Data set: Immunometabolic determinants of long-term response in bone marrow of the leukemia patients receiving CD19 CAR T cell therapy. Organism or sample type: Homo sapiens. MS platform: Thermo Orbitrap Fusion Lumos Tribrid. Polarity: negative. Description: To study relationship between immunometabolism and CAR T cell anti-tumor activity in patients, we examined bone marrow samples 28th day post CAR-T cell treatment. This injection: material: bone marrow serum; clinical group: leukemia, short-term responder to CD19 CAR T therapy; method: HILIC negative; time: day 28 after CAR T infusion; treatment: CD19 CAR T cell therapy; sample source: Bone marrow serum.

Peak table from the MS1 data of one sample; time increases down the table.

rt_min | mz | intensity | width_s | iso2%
1.96 | 176.0717 | 7.0e4 | 9 | -
1.97 | 268.1272 | 5.6e5 | 9 | -
1.97 | 300.0844 | 2.0e5 | 18 | -
1.97 | 268.9735 | 1.0e5 | 25 | -
1.97 | 266.5507 | 9.5e4 | 26 | -
1.97 | 176.9686 | 8.1e4 | 8 | -
1.97 | 173.0442 | 8.1e4 | 24 | -
1.98 | 223.1341 | 4.7e5 | 12 | -
1.98 | 279.0986 | 3.2e5 | 41 | -
1.98 | 187.0144 | 1.5e5 | 22 | -
1.98 | 259.1914 | 1.4e5 | 11 | -
1.98 | 231.0516 | 9.4e4 | 16 | -
1.98 | 367.2490 | 9.2e4 | 44 | -
1.99 | 388.1883 | 2.8e5 | 36 | -
1.99 | 652.4208 | 9.4e4 | 31 | -
2.00 | 298.0150 | 1.0e6 | 19 | -
2.00 | 219.0775 | 6.7e5 | 46 | -
2.00 | 129.0613 | 5.3e5 | 33 | -
2.00 | 171.0564 | 4.7e5 | 32 | -
2.00 | 624.3893 | 4.3e5 | 34 | -
2.00 | 173.0720 | 1.3e5 | 50 | -
2.00 | 287.2229 | 7.8e4 | 24 | -
2.00 | 296.0205 | 7.0e4 | 8 | -
2.01 | 227.0924 | 2.1e5 | 27 | -
2.01 | 257.0780 | 1.1e5 | 14 | -
2.01 | 212.0621 | 7.9e4 | 29 | -
2.01 | 407.1691 | 7.6e4 | 15 | -
2.02 | 129.0585 | 1.3e6 | 16 | 26
2.02 | 129.0525 | 3.6e5 | 10 | -
2.02 | 389.0914 | 3.0e5 | 10 | -
2.02 | 445.1147 | 1.0e5 | 9 | -
2.03 | 297.0747 | 8.6e4 | 12 | -
2.04 | 211.0588 | 8.5e5 | 31 | -
2.04 | 222.9919 | 3.9e5 | 13 | -
2.04 | 159.0564 | 7.5e4 | 27 | -
2.05 | 281.1007 | 1.3e6 | 14 | -
2.05 | 101.0608 | 5.5e5 | 35 | -
2.05 | 85.0659 | 1.5e5 | 16 | -
2.05 | 650.4046 | 7.9e4 | 19 | -
2.06 | 625.3928 | 1.6e5 | 17 | -
